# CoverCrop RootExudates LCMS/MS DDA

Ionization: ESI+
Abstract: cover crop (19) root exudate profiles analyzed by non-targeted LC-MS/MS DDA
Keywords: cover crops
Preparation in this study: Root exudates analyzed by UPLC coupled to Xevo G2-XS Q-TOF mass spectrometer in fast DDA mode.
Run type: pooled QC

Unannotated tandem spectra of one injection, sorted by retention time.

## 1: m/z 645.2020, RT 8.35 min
peakList:
  189.0557: 6.3
  207.0661: 16.3
  215.0915: 14.3
  265.1068: 100.0
  266.1121: 11.2
  355.0832: 9.3
  413.1197: 10.1
  471.1655: 28.3
  541.1787: 8.2
  627.2109: 9.4

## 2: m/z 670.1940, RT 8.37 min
peakList:
  123.0827: 65.3
  265.1112: 88.8
  266.1198: 54.1
  267.1156: 46.9
  355.2357: 65.3
  385.2129: 100.0
  455.1203: 58.8
  473.1579: 44.9
  580.8076: 74.5
  652.4164: 74.5

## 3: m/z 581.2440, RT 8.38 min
peakList:
  131.0713: 24.5
  213.1208: 22.9
  249.1414: 20.6
  379.2549: 19.9
  381.2514: 34.3
  401.2708: 29.2
  401.2919: 100.0
  402.2896: 33.2
  483.2942: 72.6
  484.2927: 27.5

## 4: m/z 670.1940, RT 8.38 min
peakList:
  207.0672: 96.8
  337.2231: 44.8
  352.3340: 50.0
  380.2392: 67.7
  454.1085: 42.7
  456.1256: 100.0
  478.5347: 61.5
  496.5955: 64.6
  544.6302: 71.9
  589.3412: 40.6

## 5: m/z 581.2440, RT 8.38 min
peakList:
  261.1330: 15.7
  327.1791: 16.5
  367.1207: 16.3
  385.1715: 30.8
  401.2925: 75.3
  402.2870: 46.7
  424.1099: 18.7
  483.2932: 100.0
  484.3035: 36.0
  501.3080: 14.7

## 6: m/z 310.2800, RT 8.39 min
peakList:
  81.0694: 6.7
  95.0874: 7.0
  109.0975: 4.9
  109.1060: 11.5
  149.1068: 4.3
  210.2251: 4.6
  228.2316: 100.0
  229.2345: 7.4
  269.1898: 7.3
  270.1806: 6.3

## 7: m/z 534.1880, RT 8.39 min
peakList:
  153.0965: 23.9
  196.1828: 19.6
  251.1003: 24.3
  265.1059: 100.0
  288.1648: 41.3
  387.1597: 36.6
  387.2831: 20.4
  475.2150: 27.0
  476.1667: 24.3
  516.2505: 23.7

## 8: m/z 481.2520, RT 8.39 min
peakList:
  179.0354: 75.6
  182.0621: 59.3
  195.1306: 100.0
  276.1995: 70.9
  285.1924: 75.6
  301.1446: 59.3
  336.0939: 79.1
  344.1859: 57.0
  374.2204: 77.9
  421.2596: 55.8

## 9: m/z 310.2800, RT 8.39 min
peakList:
  81.0702: 6.8
  96.0908: 4.2
  109.1000: 10.0
  116.0535: 6.9
  121.0993: 5.0
  123.1201: 8.2
  210.2226: 4.8
  225.1266: 5.7
  228.2326: 100.0
  269.1909: 8.1

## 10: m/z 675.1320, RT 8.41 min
peakList:
  207.0601: 10.6
  245.0314: 11.7
  409.1593: 9.6
  452.2129: 11.9
  474.2305: 10.4
  509.2675: 12.9
  588.3774: 12.3
  609.3145: 12.9
  627.2628: 10.6
  675.1396: 100.0

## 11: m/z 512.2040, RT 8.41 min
peakList:
  149.0291: 7.8
  188.0694: 8.4
  207.0664: 27.1
  230.1166: 19.7
  265.1141: 13.3
  288.1584: 17.6
  336.0872: 100.0
  337.0851: 12.0
  337.1118: 8.1
  436.1844: 6.7

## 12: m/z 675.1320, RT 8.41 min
peakList:
  207.0771: 72.4
  265.1059: 100.0
  379.1115: 35.5
  429.2668: 30.6
  434.1234: 31.4
  453.1152: 29.9
  601.2817: 42.5
  617.0928: 30.6
  643.3263: 65.5
  657.3629: 29.3

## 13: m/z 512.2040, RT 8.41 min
peakList:
  149.0242: 9.6
  188.0703: 20.5
  189.0506: 8.0
  207.0660: 34.3
  230.1166: 34.1
  265.1006: 14.1
  265.1114: 15.1
  288.1552: 12.7
  336.0851: 100.0
  337.0927: 11.5

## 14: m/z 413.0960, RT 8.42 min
peakList:
  121.0308: 6.6
  149.0246: 87.4
  189.0559: 47.7
  190.0555: 6.8
  207.0672: 19.9
  297.0386: 100.0
  297.0483: 37.5
  298.0423: 12.5
  355.0808: 16.9
  355.0940: 9.8

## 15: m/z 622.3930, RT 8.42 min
peakList:
  149.0222: 59.6
  207.0662: 100.0
  229.0600: 64.9
  229.1457: 71.1
  347.2306: 87.2
  370.3084: 83.0
  395.0814: 94.7
  466.0927: 63.8
  539.4171: 70.2
  619.6926: 75.5

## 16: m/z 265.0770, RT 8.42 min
peakList:
  115.0524: 4.2
  121.0357: 5.9
  149.0235: 100.0
  149.0317: 26.6
  150.0266: 6.3
  150.0377: 4.6
  207.0709: 8.3
  209.1232: 5.0
  224.1438: 5.9
  236.1206: 5.6

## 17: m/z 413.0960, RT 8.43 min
peakList:
  149.0228: 70.6
  149.0318: 22.4
  189.0559: 47.6
  190.0598: 5.8
  207.0682: 26.4
  233.1604: 4.8
  297.0419: 100.0
  298.0442: 15.7
  355.0796: 18.4
  355.0939: 14.4

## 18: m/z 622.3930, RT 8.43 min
peakList:
  207.0699: 71.3
  207.2237: 26.3
  269.2633: 33.8
  350.2527: 32.2
  395.0782: 100.0
  435.2626: 29.5
  565.2045: 27.9
  569.3303: 25.7
  597.3410: 27.3
  605.3718: 61.1

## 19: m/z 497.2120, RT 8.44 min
peakList:
  110.0341: 25.8
  123.0419: 12.2
  210.0860: 100.0
  211.0919: 9.7
  309.1326: 11.7
  311.1468: 12.4
  397.1849: 2.9

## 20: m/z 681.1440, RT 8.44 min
peakList:
  207.0648: 71.4
  265.1093: 100.0
  277.1259: 38.5
  458.1165: 28.6
  475.1009: 26.0
  582.4058: 31.2
  584.4112: 28.1
  623.1097: 42.4
  633.3844: 52.8
  651.1966: 28.1

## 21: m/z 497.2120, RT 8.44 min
peakList:
  110.0336: 22.1
  123.0423: 11.6
  209.0782: 2.0
  210.0863: 100.0
  211.0903: 8.2
  309.1309: 11.0
  311.1454: 11.6
  397.1819: 3.4

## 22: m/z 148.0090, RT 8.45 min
peakList:
  75.0279: 16.4
  91.0572: 8.1
  92.0574: 12.2
  102.0303: 28.7
  102.0366: 100.0
  103.0358: 9.5
  120.0945: 12.2
  130.0259: 16.4
  130.0326: 41.8
  131.0344: 8.1

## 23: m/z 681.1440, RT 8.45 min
peakList:
  179.1595: 22.5
  207.0600: 33.1
  207.0767: 46.7
  265.1131: 65.2
  266.1206: 37.6
  457.0875: 32.6
  491.2764: 22.5
  604.1548: 49.4
  623.1193: 100.0
  659.6732: 97.2

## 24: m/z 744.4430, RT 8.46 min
peakList:
  89.0592: 41.3
  105.0695: 35.0
  133.0865: 100.0
  177.1108: 63.5
  225.1301: 51.2
  269.1496: 34.1
  269.1619: 30.9
  313.1802: 52.5
  727.4265: 96.4
  744.4374: 64.5

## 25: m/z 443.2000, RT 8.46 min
peakList:
  113.9634: 41.7
  175.1146: 23.6
  193.9174: 32.6
  231.1395: 100.0
  241.1249: 53.7
  259.1352: 49.3
  263.1671: 41.3
  291.1567: 41.4
  319.1452: 25.8
  443.2036: 44.5

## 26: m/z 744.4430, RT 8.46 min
peakList:
  89.0617: 23.9
  105.0682: 21.3
  105.0769: 20.7
  131.0698: 17.3
  133.0868: 100.0
  177.1136: 46.3
  225.1239: 19.7
  269.1533: 53.3
  313.1837: 24.3
  727.4317: 66.6

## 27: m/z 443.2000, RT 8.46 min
peakList:
  113.9647: 60.8
  192.9233: 17.7
  203.1107: 18.1
  235.1344: 25.3
  241.1273: 100.0
  259.1332: 24.8
  263.1582: 23.5
  277.1475: 45.8
  291.1613: 35.4
  443.2059: 21.9

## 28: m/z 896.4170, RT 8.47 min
peakList:
  155.0708: 100.0
  241.1069: 73.3
  259.1182: 46.7
  327.1434: 56.3
  345.1559: 79.5
  431.1916: 85.2
  449.2035: 30.3
  517.2275: 69.2
  603.2653: 27.0
  896.4121: 39.8

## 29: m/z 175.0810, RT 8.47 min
peakList:
  77.0414: 27.0
  91.0544: 79.4
  105.0704: 59.3
  117.0703: 71.9
  119.0868: 100.0
  141.0685: 49.7
  142.0788: 63.3
  145.0619: 27.8
  145.0692: 55.5
  159.0803: 35.2

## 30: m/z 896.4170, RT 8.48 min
peakList:
  155.0710: 100.0
  241.1080: 70.5
  259.1179: 49.1
  327.1443: 52.3
  345.1547: 83.1
  431.1916: 99.5
  449.2016: 25.9
  517.2288: 67.9
  603.2657: 28.6
  896.4120: 44.4

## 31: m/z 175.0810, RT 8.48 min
peakList:
  91.0548: 64.9
  105.0711: 74.8
  115.0559: 37.8
  117.0683: 37.3
  119.0855: 59.1
  141.0731: 47.1
  142.0793: 60.5
  145.0659: 100.0
  159.0804: 77.1
  160.0878: 45.7

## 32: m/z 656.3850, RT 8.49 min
peakList:
  89.0595: 70.7
  105.0722: 52.9
  121.0676: 86.9
  133.0853: 100.0
  133.0929: 62.8
  147.0823: 38.5
  177.1136: 98.5
  225.1308: 30.1
  269.1573: 90.7
  639.3715: 65.9

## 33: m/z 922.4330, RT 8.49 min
peakList:
  155.0708: 54.4
  259.1166: 40.4
  327.1433: 31.5
  345.1590: 44.0
  413.1844: 26.5
  431.1961: 54.8
  449.2034: 30.1
  517.2370: 41.7
  881.3810: 100.0
  882.3830: 33.1

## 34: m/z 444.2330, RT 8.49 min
peakList:
  113.9616: 43.8
  113.9688: 31.2
  193.9232: 54.5
  203.1046: 57.6
  241.1210: 43.5
  241.1299: 100.0
  263.1223: 33.7
  263.1335: 37.1
  277.1413: 50.7
  309.1695: 34.4

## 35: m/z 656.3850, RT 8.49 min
peakList:
  89.0600: 43.4
  105.0702: 30.6
  121.0596: 12.0
  121.0659: 43.1
  133.0852: 100.0
  175.0985: 16.3
  177.1116: 37.7
  269.1544: 59.0
  639.3742: 28.6
  656.3884: 12.8

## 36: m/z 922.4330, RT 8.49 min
peakList:
  155.0705: 16.0
  241.1080: 12.1
  259.1207: 17.9
  327.1371: 8.1
  345.1581: 10.0
  431.1980: 26.0
  517.2437: 18.2
  603.2732: 12.2
  881.3884: 100.0
  882.3742: 33.6

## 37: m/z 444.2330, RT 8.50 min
peakList:
  113.9654: 54.8
  119.0842: 22.0
  203.1053: 59.0
  231.1055: 27.6
  241.1242: 100.0
  249.1547: 28.3
  277.1451: 45.0
  281.1779: 40.9
  321.0911: 20.9
  426.3403: 19.4

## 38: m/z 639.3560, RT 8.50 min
peakList:
  89.0595: 8.1
  105.0724: 13.3
  121.0640: 13.7
  131.0697: 6.5
  133.0868: 24.9
  147.0837: 18.1
  261.9268: 5.6
  269.1601: 6.0
  311.1262: 57.5
  599.2630: 100.0

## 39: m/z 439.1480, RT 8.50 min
peakList:
  133.1004: 62.6
  149.0220: 51.8
  244.1404: 68.7
  261.2618: 81.9
  293.1886: 98.7
  303.2231: 78.3
  311.2095: 67.4
  368.2220: 53.0
  369.3617: 100.0
  393.2391: 62.6

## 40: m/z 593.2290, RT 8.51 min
peakList:
  147.1029: 62.9
  177.1341: 80.7
  193.0622: 67.8
  207.0736: 67.8
  277.2208: 69.4
  311.1211: 92.0
  311.1342: 100.0
  473.1127: 64.5
  473.1483: 83.9
  555.3002: 90.4

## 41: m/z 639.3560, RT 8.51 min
peakList:
  89.0602: 7.1
  105.0775: 7.4
  121.0759: 7.7
  133.0900: 11.6
  311.1326: 91.5
  316.0941: 5.1
  557.2712: 4.9
  599.2507: 42.9
  599.2704: 100.0
  600.2788: 4.8

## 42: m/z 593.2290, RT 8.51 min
peakList:
  189.0496: 45.4
  207.0708: 57.4
  211.0406: 40.7
  244.1841: 38.0
  262.1542: 76.8
  454.2276: 38.0
  547.2693: 100.0
  575.3334: 53.7
  576.2944: 38.0
  577.2346: 38.9

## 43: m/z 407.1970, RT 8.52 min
peakList:
  71.0943: 6.6
  91.0573: 7.5
  94.0560: 13.8
  121.1004: 5.9
  194.1129: 100.0
  206.1163: 6.8
  232.1439: 6.2
  281.1604: 7.7
  293.1596: 16.2
  305.1837: 6.6

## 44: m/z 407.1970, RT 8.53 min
peakList:
  94.0633: 9.7
  107.0625: 10.0
  119.0906: 10.8
  194.1146: 100.0
  202.1140: 12.6
  293.1570: 11.7
  327.2529: 32.2
  345.2857: 10.8
  379.1964: 10.1
  400.0880: 10.8

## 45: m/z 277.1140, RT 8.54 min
peakList:
  131.0870: 77.8
  142.0773: 58.9
  147.1177: 100.0
  157.0994: 84.3
  157.1102: 49.4
  161.0966: 39.2
  175.0722: 49.5
  175.1158: 89.2
  201.0509: 47.3
  203.1048: 48.6

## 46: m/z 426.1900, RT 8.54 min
peakList:
  110.0348: 100.0
  123.0419: 41.1
  138.0631: 95.3
  138.0739: 39.1
  139.0678: 41.7
  210.0878: 51.7
  211.0915: 82.7
  237.1112: 46.4
  239.1253: 56.7
  240.1412: 45.6

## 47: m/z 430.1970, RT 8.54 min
peakList:
  85.0330: 50.9
  105.0699: 44.3
  175.1539: 37.3
  260.1768: 46.1
  289.1409: 34.9
  307.1076: 100.0
  307.1282: 29.6
  330.2922: 31.9
  384.2390: 58.6
  412.2104: 36.7

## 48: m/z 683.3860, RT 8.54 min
peakList:
  89.0586: 41.5
  105.0708: 74.6
  121.0659: 66.7
  133.0826: 32.6
  133.0900: 59.0
  177.1110: 20.2
  177.1234: 41.8
  269.1536: 42.2
  311.1250: 27.5
  683.3889: 100.0

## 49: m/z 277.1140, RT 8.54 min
peakList:
  105.0735: 85.7
  129.0707: 78.0
  133.0685: 97.8
  133.1005: 74.7
  145.1051: 61.5
  147.0786: 66.1
  147.1155: 94.5
  201.0431: 69.8
  203.0958: 62.1
  277.1116: 100.0

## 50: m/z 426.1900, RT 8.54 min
peakList:
  110.0349: 100.0
  111.0395: 40.0
  123.0453: 48.7
  138.0699: 89.1
  210.0793: 43.1
  210.0904: 39.0
  211.0911: 82.4
  238.1134: 79.1
  239.1288: 49.3
  305.1108: 87.3

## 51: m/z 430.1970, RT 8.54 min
peakList:
  70.0692: 9.4
  105.0726: 20.8
  201.1760: 9.6
  208.0245: 6.5
  250.1888: 6.1
  269.0856: 7.0
  307.1017: 14.1
  348.2581: 6.8
  353.2061: 6.7
  430.1914: 100.0

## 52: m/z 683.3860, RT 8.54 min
peakList:
  105.0698: 64.8
  121.0683: 80.0
  131.0866: 42.5
  133.0839: 100.0
  177.1124: 45.1
  366.2133: 28.9
  400.6548: 26.6
  567.1587: 27.2
  637.3955: 36.4
  683.3952: 68.3

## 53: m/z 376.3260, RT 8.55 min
peakList:
  115.0642: 17.2
  117.0662: 16.1
  117.0737: 21.0
  135.0455: 16.4
  135.0815: 89.1
  240.2677: 100.0
  241.2727: 18.5
  242.2843: 30.3
  284.1331: 26.1
  295.1637: 16.7

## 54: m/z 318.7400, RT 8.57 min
peakList:
  126.0358: 100.0
  129.0741: 21.0
  154.0628: 16.6
  156.0438: 56.8
  173.0543: 17.5
  176.0592: 32.3
  205.1132: 33.3
  257.1180: 14.8
  279.1840: 43.0
  282.3336: 15.3

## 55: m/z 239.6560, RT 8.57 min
peakList:
  74.0604: 3.0
  88.0756: 25.5
  102.0913: 20.9
  116.1072: 7.0
  130.1230: 2.6
  200.2012: 100.0

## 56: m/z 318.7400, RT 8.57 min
peakList:
  126.0321: 100.0
  126.0416: 17.4
  156.0380: 23.2
  156.0461: 63.0
  160.0571: 28.9
  176.0580: 92.6
  176.0673: 55.9
  279.1716: 26.7
  279.1848: 18.3
  282.3214: 52.0

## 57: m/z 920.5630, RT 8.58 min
peakList:
  105.0709: 4.4
  133.0841: 3.3
  225.1252: 4.6
  255.1585: 3.9
  269.1596: 5.7
  313.1807: 3.6
  903.5220: 17.0
  904.5161: 7.0
  904.5531: 7.3
  920.5598: 100.0

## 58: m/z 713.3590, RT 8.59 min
peakList:
  202.8065: 2.4
  424.2038: 2.6
  431.1850: 3.1
  533.3969: 4.2
  534.3664: 8.4
  651.3636: 3.7
  659.4343: 2.6
  673.3618: 2.5
  704.9204: 2.6
  713.3686: 100.0

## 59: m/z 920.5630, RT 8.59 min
peakList:
  89.0606: 9.0
  133.0857: 8.8
  177.1188: 5.7
  225.1274: 11.3
  263.1633: 5.5
  269.1566: 6.0
  309.2039: 12.5
  313.1741: 5.3
  903.5243: 13.3
  920.5597: 100.0

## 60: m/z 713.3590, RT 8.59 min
peakList:
  415.1647: 58.0
  425.2145: 58.0
  442.2147: 66.7
  445.1757: 50.7
  512.2092: 53.6
  574.1964: 50.7
  615.3712: 100.0
  633.0121: 72.4
  672.4186: 72.4
  696.3435: 89.9

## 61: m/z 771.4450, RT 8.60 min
peakList:
  89.0574: 43.5
  89.0644: 30.7
  121.0649: 23.4
  131.0785: 20.2
  133.0863: 100.0
  177.1068: 27.3
  177.1123: 50.5
  221.1431: 27.5
  225.1376: 25.7
  269.1554: 47.9

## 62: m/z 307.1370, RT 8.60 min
peakList:
  106.0705: 50.0
  173.1241: 40.3
  189.1489: 68.4
  189.1591: 100.0
  194.0912: 40.3
  199.8419: 40.3
  218.2091: 76.9
  222.1066: 56.1
  222.1268: 70.8
  244.1320: 37.8

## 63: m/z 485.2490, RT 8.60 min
peakList:
  79.0573: 21.0
  105.0718: 100.0
  105.0787: 35.8
  168.1091: 30.5
  188.1048: 26.8
  248.1325: 53.0
  305.1680: 21.9
  373.0979: 80.2
  391.2929: 29.0
  485.2534: 93.7

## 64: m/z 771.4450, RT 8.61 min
peakList:
  89.0603: 50.6
  105.0719: 34.6
  106.0789: 18.0
  121.0659: 40.1
  121.0722: 39.2
  131.0815: 20.2
  133.0857: 100.0
  175.0961: 18.5
  177.1156: 35.5
  269.1573: 35.6

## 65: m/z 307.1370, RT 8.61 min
peakList:
  98.0688: 45.4
  129.0716: 38.9
  135.1260: 42.6
  150.9724: 38.9
  155.0729: 34.3
  189.1501: 82.4
  224.1476: 37.0
  267.1752: 100.0
  290.1195: 50.0
  290.1626: 39.8

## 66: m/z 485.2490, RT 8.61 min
peakList:
  105.0704: 100.0
  106.0754: 19.2
  226.1168: 22.7
  248.1324: 19.6
  295.0600: 25.9
  331.1810: 20.6
  389.2784: 26.2
  393.3034: 23.1
  441.1939: 22.0
  485.2538: 69.4

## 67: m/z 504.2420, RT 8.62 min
peakList:
  105.0696: 55.8
  271.1310: 19.2
  275.1618: 18.6
  303.1557: 41.5
  303.1679: 28.3
  331.1570: 20.0
  335.1819: 23.7
  335.1940: 31.4
  363.1832: 100.0
  364.1828: 20.8

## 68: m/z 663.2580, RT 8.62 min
peakList:
  163.0713: 11.9
  169.0695: 8.3
  177.1149: 8.6
  306.1070: 10.0
  343.1296: 100.0
  343.1441: 45.5
  344.1345: 23.8
  374.7411: 11.1
  498.8040: 10.0
  627.3463: 7.0

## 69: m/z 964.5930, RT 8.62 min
peakList:
  133.0875: 7.4
  313.1999: 5.1
  523.1780: 7.7
  551.3430: 5.2
  658.2610: 12.1
  741.4149: 8.9
  947.5022: 6.6
  947.5671: 7.5
  948.5649: 11.5
  964.5831: 100.0

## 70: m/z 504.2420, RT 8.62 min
peakList:
  105.0686: 100.0
  121.0669: 42.0
  133.0867: 64.9
  168.1091: 45.2
  303.1669: 97.1
  335.1886: 67.3
  341.1145: 35.5
  363.1703: 60.3
  363.1840: 84.5
  367.2218: 39.1

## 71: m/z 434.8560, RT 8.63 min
peakList:
  80.9727: 3.3
  98.9851: 100.0
  375.2568: 2.4

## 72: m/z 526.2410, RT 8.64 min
peakList:
  105.0689: 100.0
  133.0919: 57.5
  155.1065: 81.5
  231.1850: 76.7
  251.2115: 64.7
  271.0718: 63.5
  476.3501: 59.9
  485.5771: 59.9
  508.2895: 71.9
  517.2925: 61.1

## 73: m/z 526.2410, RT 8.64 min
peakList:
  87.0446: 53.3
  89.0593: 43.0
  105.0683: 100.0
  115.0636: 49.6
  133.0827: 42.2
  177.1167: 40.0
  260.1103: 39.3
  477.7968: 43.7
  485.3486: 98.5
  526.2354: 54.9

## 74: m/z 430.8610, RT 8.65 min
peakList:
  98.9844: 100.0
  208.9583: 3.7
  210.9539: 2.3

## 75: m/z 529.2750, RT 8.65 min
peakList:
  105.0671: 100.0
  105.0772: 69.9
  133.0864: 50.7
  177.1150: 61.1
  226.1172: 73.6
  247.0850: 40.8
  248.1332: 35.8
  416.3003: 44.5
  417.1245: 34.5
  417.1342: 64.8

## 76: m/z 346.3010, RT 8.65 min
peakList:
  88.0756: 13.5
  118.0858: 10.0
  222.9745: 14.0
  222.9820: 14.7
  223.0980: 7.8
  276.0847: 11.7
  278.2143: 8.8
  298.3063: 100.0
  298.3223: 25.6
  299.3162: 23.4

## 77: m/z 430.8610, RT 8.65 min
peakList:
  80.9744: 3.5
  80.9805: 5.7
  98.9848: 100.0
  105.0743: 3.6
  131.0211: 4.1
  192.0983: 3.5
  208.9564: 10.0
  231.1246: 3.7
  310.1728: 7.0
  348.2746: 3.6

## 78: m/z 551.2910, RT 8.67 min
peakList:
  89.0597: 59.3
  90.0634: 18.3
  105.0705: 100.0
  135.1186: 31.1
  177.1131: 30.0
  195.1279: 32.6
  226.1217: 44.0
  240.2835: 25.2
  256.1388: 17.4
  506.3393: 18.6

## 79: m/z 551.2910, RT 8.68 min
peakList:
  89.0617: 53.8
  105.0681: 92.2
  105.0755: 66.7
  107.0885: 31.5
  121.0691: 41.9
  144.0790: 59.0
  204.1095: 31.6
  226.1208: 100.0
  248.1282: 31.5
  270.1446: 63.0

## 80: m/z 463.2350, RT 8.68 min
peakList:
  89.0568: 11.0
  89.0660: 17.7
  105.0715: 100.0
  121.0622: 16.7
  131.0858: 17.9
  147.0787: 17.4
  337.1181: 12.9
  341.1036: 21.3
  423.1917: 26.5
  423.2089: 14.2

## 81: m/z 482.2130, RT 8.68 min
peakList:
  105.0690: 100.0
  105.0758: 51.8
  123.0788: 65.4
  152.0857: 99.9
  247.0596: 50.6
  259.1682: 71.6
  267.1346: 50.6
  423.2572: 53.1
  438.2535: 58.0
  451.7284: 74.0

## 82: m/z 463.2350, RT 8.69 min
peakList:
  89.0622: 26.3
  105.0706: 100.0
  121.0647: 20.8
  129.0720: 19.5
  147.0839: 17.8
  175.0945: 15.4
  235.8508: 14.6
  300.1663: 17.8
  365.1868: 14.8
  381.1741: 15.9

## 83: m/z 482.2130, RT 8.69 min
peakList:
  105.0681: 97.1
  112.1156: 40.3
  124.0776: 59.5
  133.0858: 32.4
  137.0994: 33.5
  166.0973: 44.3
  404.2181: 37.5
  441.1801: 66.5
  464.3587: 43.2
  482.2179: 100.0

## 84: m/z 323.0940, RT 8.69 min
peakList:
  73.0302: 55.4
  125.1345: 50.8
  131.0912: 56.9
  181.0228: 50.8
  213.1336: 100.0
  223.0774: 70.8
  224.2460: 64.6
  242.2435: 67.7
  242.2580: 49.2
  281.2722: 55.4

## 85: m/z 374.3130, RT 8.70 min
peakList:
  58.0656: 3.3
  105.0707: 22.8
  133.0650: 52.1
  134.0676: 3.0
  240.2700: 100.0
  241.2741: 14.0
  292.2295: 4.6

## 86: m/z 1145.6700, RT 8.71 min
peakList:
  523.2539: 56.4
  594.2334: 37.2
  607.8663: 94.9
  668.3154: 66.7
  748.6215: 48.7
  941.3010: 34.6
  1047.2661: 59.0
  1064.4657: 43.6
  1136.8472: 100.0
  1138.3049: 43.6

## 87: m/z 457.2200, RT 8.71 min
peakList:
  245.1472: 23.1
  245.1572: 58.2
  246.1581: 20.6
  273.1488: 84.8
  277.1824: 96.8
  301.1371: 23.4
  305.1779: 100.0
  306.1869: 20.8
  333.1653: 16.6
  428.2186: 16.7

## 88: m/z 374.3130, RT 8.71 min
peakList:
  58.0658: 3.1
  105.0687: 33.2
  105.0759: 11.1
  133.0657: 79.9
  134.0724: 5.6
  178.1214: 2.6
  240.2698: 100.0
  241.2710: 5.9
  245.0608: 3.5
  292.2355: 3.5

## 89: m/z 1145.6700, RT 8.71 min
peakList:
  518.3708: 39.3
  598.2513: 39.3
  651.4825: 34.4
  673.3876: 34.4
  723.5019: 36.1
  827.9935: 41.0
  975.8926: 57.4
  1062.1835: 34.4
  1105.3813: 47.5
  1133.8787: 100.0

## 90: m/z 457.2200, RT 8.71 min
peakList:
  245.1544: 63.8
  255.1427: 11.2
  259.1778: 19.5
  273.1519: 47.8
  274.1553: 9.9
  274.1654: 13.0
  277.1774: 24.7
  305.1750: 100.0
  306.1776: 24.9
  333.1759: 16.5

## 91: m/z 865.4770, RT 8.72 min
peakList:
  207.0740: 2.0
  265.1060: 2.8
  413.1318: 2.0
  600.2111: 2.3
  659.1696: 6.9
  722.3531: 2.0
  770.6823: 2.9
  848.7948: 2.4
  849.4223: 2.8
  865.4749: 100.0

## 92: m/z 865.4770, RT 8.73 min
peakList:
  149.0208: 7.4
  207.0773: 8.2
  266.1216: 6.5
  447.2046: 6.7
  641.1658: 7.1
  659.1631: 10.8
  659.1930: 7.5
  823.9130: 8.2
  829.5162: 6.3
  865.4824: 100.0

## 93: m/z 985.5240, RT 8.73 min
peakList:
  252.0880: 4.3
  522.3113: 3.6
  695.3553: 6.2
  728.4180: 3.5
  859.7196: 6.8
  903.9748: 3.8
  940.4198: 4.4
  956.4096: 3.6
  963.1908: 4.6
  985.5096: 100.0

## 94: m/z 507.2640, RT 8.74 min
peakList:
  105.0692: 100.0
  121.0643: 31.0
  144.0739: 14.2
  287.1433: 14.2
  305.1716: 18.9
  306.1765: 24.3
  306.1935: 18.9
  338.2077: 19.8
  366.2017: 40.1
  366.2184: 19.0

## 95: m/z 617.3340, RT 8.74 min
peakList:
  89.0621: 49.5
  105.0689: 39.5
  166.0931: 100.0
  207.0737: 37.8
  267.1965: 33.3
  411.1400: 60.6
  505.1688: 38.9
  505.1942: 47.1
  506.1867: 32.8
  594.3677: 49.5

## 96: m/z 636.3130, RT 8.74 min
peakList:
  89.0607: 52.4
  105.0710: 100.0
  160.0746: 35.7
  191.1561: 43.6
  212.1431: 41.3
  221.1441: 41.3
  225.1319: 47.6
  487.3639: 37.3
  518.2893: 61.9
  614.3060: 55.5

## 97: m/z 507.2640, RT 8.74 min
peakList:
  105.0701: 100.0
  105.0771: 64.5
  119.0543: 18.0
  133.1037: 28.8
  144.0764: 18.6
  147.0855: 23.7
  225.0186: 23.4
  278.1912: 23.4
  352.1853: 25.4
  366.1935: 61.2

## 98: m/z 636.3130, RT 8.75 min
peakList:
  105.0723: 47.5
  133.0850: 32.4
  165.0890: 39.6
  169.0733: 100.0
  279.1658: 31.7
  299.1204: 63.3
  385.1906: 66.9
  486.3122: 41.7
  511.7737: 36.0
  619.3267: 33.1

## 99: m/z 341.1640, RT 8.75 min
peakList:
  110.1021: 4.8
  147.0795: 5.1
  173.0118: 4.4
  214.1321: 4.2
  222.1861: 6.5
  223.1875: 9.9
  229.0686: 100.0
  230.0735: 7.8
  232.1778: 4.4
  301.2379: 4.0

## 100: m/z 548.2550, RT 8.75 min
peakList:
  89.0608: 28.9
  105.0719: 100.0
  121.0642: 31.1
  133.0818: 30.4
  177.1172: 31.1
  265.1119: 63.2
  401.1702: 66.2
  402.2030: 26.6
  496.5031: 25.3
  526.2744: 57.7

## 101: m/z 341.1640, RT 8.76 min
peakList:
  69.0715: 8.3
  81.0746: 6.5
  109.0660: 6.3
  116.0607: 4.7
  129.0379: 4.0
  195.1932: 6.8
  223.1895: 7.1
  223.2041: 5.3
  229.0677: 100.0
  230.0792: 9.9

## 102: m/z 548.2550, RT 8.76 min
peakList:
  103.0603: 41.9
  105.0649: 42.7
  177.1149: 39.1
  194.0519: 34.3
  400.2090: 40.4
  401.1758: 100.0
  401.1889: 36.0
  507.2367: 34.3
  531.3494: 36.4
  548.2503: 56.7

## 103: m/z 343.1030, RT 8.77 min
peakList:
  87.0295: 100.0
  107.0919: 34.9
  151.1136: 38.4
  160.1278: 40.7
  172.1255: 46.5
  217.1501: 57.0
  219.1590: 34.7
  220.1605: 65.1
  236.1409: 43.0
  305.2067: 37.2

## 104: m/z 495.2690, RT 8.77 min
peakList:
  147.0822: 48.7
  326.1333: 48.7
  351.1937: 45.5
  393.0182: 71.1
  413.0546: 100.0
  414.1351: 56.2
  421.2527: 65.3
  455.2387: 55.3
  458.3583: 48.7
  467.3330: 47.9

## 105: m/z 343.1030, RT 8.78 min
peakList:
  95.0950: 55.5
  123.0795: 40.7
  131.0595: 35.8
  145.0316: 50.6
  187.1153: 34.6
  211.0573: 34.6
  244.1555: 42.0
  288.0845: 43.2
  303.1735: 100.0
  315.0769: 66.6

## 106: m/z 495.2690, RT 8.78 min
peakList:
  59.0516: 59.7
  232.1342: 65.3
  253.1104: 59.7
  273.1422: 58.3
  312.0600: 55.5
  339.2697: 76.4
  366.0894: 55.5
  413.2639: 100.0
  414.1094: 55.5
  447.2570: 58.3

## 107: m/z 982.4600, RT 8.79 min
peakList:
  155.0713: 63.4
  241.1065: 42.1
  259.1241: 25.1
  327.1451: 49.1
  345.1532: 43.5
  413.1804: 24.3
  431.1929: 60.9
  517.2278: 67.4
  603.2657: 52.8
  982.4489: 100.0

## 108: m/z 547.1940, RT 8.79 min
peakList:
  251.0443: 4.1
  265.1044: 8.9
  327.1411: 44.7
  328.1514: 5.4
  381.1867: 5.1
  382.1888: 3.3
  399.2011: 100.0
  400.2032: 12.8
  415.2461: 3.4
  491.1511: 3.8

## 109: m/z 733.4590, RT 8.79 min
peakList:
  226.1241: 59.6
  243.1615: 76.4
  320.1113: 55.1
  453.2114: 73.1
  528.2915: 61.8
  584.3252: 52.8
  584.8068: 100.0
  636.2914: 67.5
  651.2960: 68.6
  691.3256: 88.8

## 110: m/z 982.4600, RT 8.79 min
peakList:
  155.0715: 44.3
  241.1069: 31.9
  259.1193: 23.1
  327.1440: 29.1
  345.1541: 55.8
  413.1851: 23.4
  431.1908: 55.8
  517.2302: 46.0
  603.2673: 32.3
  982.4506: 100.0

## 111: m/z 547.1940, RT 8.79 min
peakList:
  139.0140: 6.6
  207.0654: 8.7
  265.1176: 10.6
  327.1427: 58.1
  327.1580: 9.9
  328.1595: 4.9
  343.1386: 7.3
  381.1985: 6.4
  399.2004: 100.0
  400.2044: 16.7

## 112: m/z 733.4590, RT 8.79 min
peakList:
  225.0131: 57.0
  287.1108: 50.5
  413.1947: 38.3
  413.2437: 44.9
  435.1926: 38.3
  547.1210: 40.2
  585.3171: 100.0
  674.2411: 54.2
  691.3328: 74.7
  725.7119: 32.7

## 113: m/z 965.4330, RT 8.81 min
peakList:
  155.0712: 100.0
  173.0813: 14.9
  241.1087: 62.8
  259.1176: 45.9
  327.1448: 56.2
  345.1538: 80.3
  413.1836: 21.3
  431.1936: 38.7
  517.2257: 18.2
  535.2504: 12.0

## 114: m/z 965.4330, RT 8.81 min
peakList:
  155.0710: 100.0
  241.1046: 61.3
  241.1151: 42.4
  259.1139: 36.4
  327.1454: 62.7
  345.1557: 95.9
  413.1784: 47.2
  431.1902: 46.5
  449.1997: 21.7
  603.2703: 16.7

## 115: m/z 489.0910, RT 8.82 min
peakList:
  149.0206: 43.5
  149.0277: 36.4
  161.0285: 16.5
  187.0285: 10.3
  187.0382: 19.1
  192.0611: 9.9
  207.0657: 100.0
  233.0223: 22.3
  251.0295: 23.3
  251.0431: 10.2

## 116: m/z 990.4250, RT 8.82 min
peakList:
  513.2842: 4.5
  800.3447: 3.0
  808.3218: 3.1
  853.7367: 4.2
  867.3272: 6.1
  875.0034: 7.5
  926.3954: 2.8
  950.9361: 3.3
  973.4282: 3.7
  990.4176: 100.0

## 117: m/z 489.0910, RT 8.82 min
peakList:
  149.0232: 56.2
  149.0347: 13.9
  192.0496: 11.5
  193.0492: 7.1
  207.0653: 100.0
  233.0209: 21.2
  234.0248: 8.9
  234.0393: 6.8
  251.0346: 17.4
  276.0571: 6.9

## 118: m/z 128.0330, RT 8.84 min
peakList:
  77.0383: 4.0
  78.0470: 14.1
  102.0470: 100.0
  103.0515: 6.6
  126.0473: 10.2
